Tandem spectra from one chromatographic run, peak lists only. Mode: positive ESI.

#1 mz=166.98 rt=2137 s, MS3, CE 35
120.0632:126 120.9900:999 149.9529:120

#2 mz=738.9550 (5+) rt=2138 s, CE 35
630.2189:287 695.3577:730 696.1430:552 713.0300:636 716.6042:999 730.4935:516 881.4828:666 891.8185:579 1095.0824:323 1095.9225:441

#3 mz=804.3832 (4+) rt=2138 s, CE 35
648.3450:478 793.3747:658 856.6389:449 984.2430:802 986.1404:455 1017.9626:999 1023.5599:802 1024.4238:628 1906.9449:783 1945.6501:448

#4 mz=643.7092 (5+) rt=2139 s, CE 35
635.3425:441 710.9506:484 738.3928:938 742.7252:463 762.5240:587 809.9047:480 818.9100:712 1952.3451:535 1967.1183:999 1996.6254:869

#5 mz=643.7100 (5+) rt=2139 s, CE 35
631.4951:523 635.0998:852 706.3043:364 738.4542:999 761.7808:673 767.8608:624 772.2591:386 813.1140:307 818.7490:387 819.3903:499

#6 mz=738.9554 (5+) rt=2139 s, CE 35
501.7310:315 695.6232:999 710.4827:406 716.4948:886 796.0460:345 838.5994:318 881.3752:568 1095.3665:757 1904.9576:515 1991.1410:590

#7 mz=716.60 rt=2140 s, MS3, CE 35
507.9212:257 614.2740:420 638.0775:999 665.9477:717 681.2453:316 695.7465:560 699.8052:456 703.7883:483 705.0361:408 705.9752:381

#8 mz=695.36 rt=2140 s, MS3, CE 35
515.1583:205 536.2603:247 556.3948:333 604.9503:198 614.8698:224 620.4696:190 629.2248:748 637.9090:999 638.5139:340 686.7022:445

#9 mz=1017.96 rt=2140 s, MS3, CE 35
488.3602:277 602.5167:778 721.7994:397 734.5216:353 761.6370:562 940.8751:999 954.4131:850 972.0502:603 1001.1831:610 1006.2732:979

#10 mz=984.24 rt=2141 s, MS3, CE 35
526.4799:450 803.5000:999 904.2578:136 929.6356:872 959.0466:388

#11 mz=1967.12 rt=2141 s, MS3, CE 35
1821.3621:147 1849.2637:113 1861.7646:40 1862.8418:54 1904.9250:67 1913.6619:845 1935.5400:459 1944.8660:38 1953.6550:999 1957.2444:44

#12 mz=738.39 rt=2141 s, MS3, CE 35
523.4442:237 606.7585:283 639.6144:283 673.0451:715 689.8496:388 701.9482:999 706.2370:566 727.7782:571 728.7006:335 730.2308:301

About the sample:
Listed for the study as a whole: food metagenome, blank sample
MS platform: LTQ-FT (Thermo Fisher Scientific)
This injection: food: Tofu; organism: food metagenome
Data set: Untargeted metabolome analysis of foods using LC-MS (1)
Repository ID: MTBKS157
